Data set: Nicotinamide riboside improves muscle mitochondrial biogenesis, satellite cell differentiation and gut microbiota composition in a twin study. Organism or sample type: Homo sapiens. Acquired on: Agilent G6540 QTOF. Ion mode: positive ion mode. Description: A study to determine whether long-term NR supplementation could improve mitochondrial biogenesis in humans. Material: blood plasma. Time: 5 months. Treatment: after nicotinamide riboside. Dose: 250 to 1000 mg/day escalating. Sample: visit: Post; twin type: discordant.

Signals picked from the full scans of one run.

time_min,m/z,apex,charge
6.94,300.204,3.9e2,-
6.95,369.000,6.2e2,-
6.95,111.055,5.3e2,-
6.95,184.145,5.2e2,-
6.95,367.994,4.6e2,-
6.95,437.352,4.1e2,-
6.96,584.474,5.6e2,-
6.96,145.076,3.9e2,-
6.96,425.365,3.8e2,-
6.97,136.111,7.7e2,-
6.97,272.234,5.5e2,-
6.97,322.286,5.0e2,-
6.97,428.341,4.1e2,-
6.97,171.150,4.1e2,-
6.98,226.180,6.6e2,-
6.98,245.974,5.8e2,-
6.98,225.132,5.6e2,-
6.98,556.018,5.2e2,-
6.99,534.039,8.8e2,-
6.99,387.048,8.2e2,-
6.99,277.983,5.0e2,-
6.99,373.070,4.9e2,-
7.00,365.064,1.2e3,-
7.00,200.041,1.1e3,-
7.00,502.085,7.6e2,-
7.01,256.003,7.3e2,-
7.02,311.314,4.9e2,-
7.02,229.200,3.9e2,-
7.03,781.639,6.6e2,-
7.04,288.290,1.4e3,-
7.04,350.326,8.5e2,-
7.04,239.147,3.9e2,-
7.05,203.064,5.4e2,-
7.05,428.335,5.4e2,-
7.05,145.984,4.1e2,-
7.05,425.370,3.9e2,-
7.07,90.935,4.5e2,-
7.08,437.345,5.0e2,-
7.09,174.955,5.0e2,-
7.09,571.460,4.4e2,-
7.09,210.159,4.1e2,-
7.09,198.161,3.8e2,-
7.11,184.985,1.9e3,-
7.11,143.959,4.7e2,-
7.12,186.981,6.9e2,-
7.12,226.157,6.5e2,-
7.12,225.128,4.6e2,-
7.13,351.325,5.7e2,-
7.14,130.098,1.0e3,-
7.14,116.071,1.0e3,-
7.14,158.092,9.1e2,-
7.14,428.381,4.5e2,-
7.15,197.101,1.1e3,-
7.15,439.382,5.5e2,-
7.15,527.434,5.1e2,-
7.15,239.147,4.0e2,-
7.16,350.329,8.2e2,-
7.17,266.223,5.0e2,-
7.17,103.050,4.8e2,-
7.19,167.013,1.1e3,-
7.19,358.364,5.4e2,-
7.19,322.281,4.1e2,-
7.20,152.117,5.2e2,-
7.20,377.324,4.2e2,-
7.21,195.185,5.2e2,-
7.22,537.535,9.9e2,-
7.22,413.265,6.0e2,-
7.22,123.055,3.9e2,-
7.23,279.159,6.5e2,-
7.24,571.461,4.5e2,-
7.25,346.010,1.0e3,-
7.25,225.131,7.2e2,-
7.25,556.442,6.5e2,-
7.25,165.111,5.9e2,-
7.26,130.159,2.0e3,-
7.26,383.398,1.4e3,-
7.26,125.986,9.7e2,-
7.26,239.082,3.9e2,-
7.27,162.126,4.5e2,-
7.28,251.184,5.7e2,-
7.28,170.093,4.6e2,-
7.28,237.008,3.9e2,-
7.29,84.080,1.6e3,-
7.29,347.138,1.5e3,-
7.29,129.103,1.0e3,-
7.29,369.120,6.2e2,-
7.29,111.056,3.9e2,-
7.30,512.414,9.3e2,-
7.30,247.036,8.5e2,-
7.30,136.112,8.1e2,-
7.30,229.199,5.0e2,-
7.30,644.491,3.9e2,-
7.31,546.488,6.9e2,-
7.32,316.320,4.5e2,-
7.32,707.489,4.4e2,-
7.33,658.509,4.8e2,-
7.33,70.064,4.1e2,-
7.34,384.402,4.6e2,-
7.35,115.086,1.7e3,-
7.35,483.413,4.3e2,-
7.37,172.956,9.4e2,-
7.37,287.889,6.8e2,-
7.37,208.133,6.0e2,-
7.37,279.158,5.6e2,-
7.38,364.340,8.2e2,-
7.39,346.011,8.3e2,-
7.39,237.232,6.9e2,-
7.39,174.954,5.1e2,-
7.39,203.064,4.2e2,-
7.40,145.076,5.1e2,-
7.42,147.983,4.2e2,-
7.43,212.144,8.6e2,-
7.43,316.322,4.7e2,-
7.43,209.946,4.4e2,-
7.43,157.133,4.1e2,-
7.44,103.050,4.6e2,-
7.45,350.326,1.1e3,-
7.45,145.985,6.9e2,-
7.45,114.055,4.6e2,-
7.46,708.508,6.6e2,-
7.46,377.327,5.3e2,-
7.47,276.119,1.0e3,-
7.47,166.122,5.2e2,-
7.47,226.183,4.6e2,-
7.48,239.151,4.2e2,-
7.48,369.384,4.0e2,-
7.49,193.929,4.1e2,-
7.50,97.969,4.7e2,-
7.50,497.423,3.8e2,-
7.50,139.052,3.8e2,-
7.51,279.160,5.7e2,-
7.51,336.326,5.5e2,-
7.52,424.363,9.7e2,-
7.53,251.182,4.0e2,-
7.53,226.179,3.9e2,-
7.54,105.954,1.5e3,-
7.54,308.294,5.5e2,-
7.54,195.149,4.1e2,-
7.55,355.010,1.2e3,-
7.55,195.184,6.6e2,-
7.55,437.344,6.5e2,-
7.55,181.988,6.4e2,-
7.55,128.079,4.3e2,-
7.55,571.457,4.0e2,-
7.55,316.321,4.0e2,-
7.56,357.008,6.9e2,-
7.56,600.470,5.6e2,-
7.57,227.174,7.0e2,-
7.57,123.055,5.1e2,-
7.58,377.321,6.0e2,-
7.59,152.037,1.3e3,-
7.59,584.473,5.6e2,-
7.59,182.963,5.1e2,-
7.59,266.223,4.5e2,-
7.60,153.033,9.1e2,-
7.60,223.989,9.1e2,-
7.60,111.009,4.2e2,-
7.60,224.992,3.8e2,-
7.61,350.015,1.3e3,-
7.61,197.989,8.3e2,-
7.61,199.130,5.9e2,-
7.61,255.938,5.5e2,-
7.61,112.039,4.7e2,-
7.64,64.016,1.3e3,-
7.64,157.170,5.4e2,-
7.64,273.251,4.1e2,-
7.65,378.330,4.8e2,-
7.66,239.148,6.3e2,-
7.66,225.132,4.7e2,-
7.67,244.191,9.9e2,-
7.67,165.112,6.5e2,-
7.67,347.017,6.4e2,-
7.67,279.162,4.6e2,-
7.67,210.158,4.4e2,-
7.67,114.055,4.1e2,-
7.68,371.000,1.2e3,-
7.68,208.133,7.7e2,-
7.68,708.507,5.8e2,-
7.68,322.285,5.6e2,-
7.68,195.186,5.4e2,-
7.68,754.619,4.4e2,-
7.69,351.014,2.1e3,-
7.69,226.159,7.2e2,-
7.69,489.967,5.9e2,-
7.69,213.146,5.6e2,-
7.69,364.338,5.2e2,-
7.69,353.011,4.4e2,-
7.69,428.334,4.2e2,-
7.70,308.290,5.9e2,-
7.70,584.472,5.3e2,-
7.70,924.014,4.1e2,-
7.73,184.985,5.4e2,-
7.74,272.234,3.9e2,-
7.75,156.075,9.4e2,-
7.77,181.134,6.3e2,-
7.77,226.182,6.1e2,-
7.77,308.294,6.1e2,-
7.77,203.064,5.5e2,-
7.78,225.132,8.4e2,-
7.78,377.327,6.5e2,-
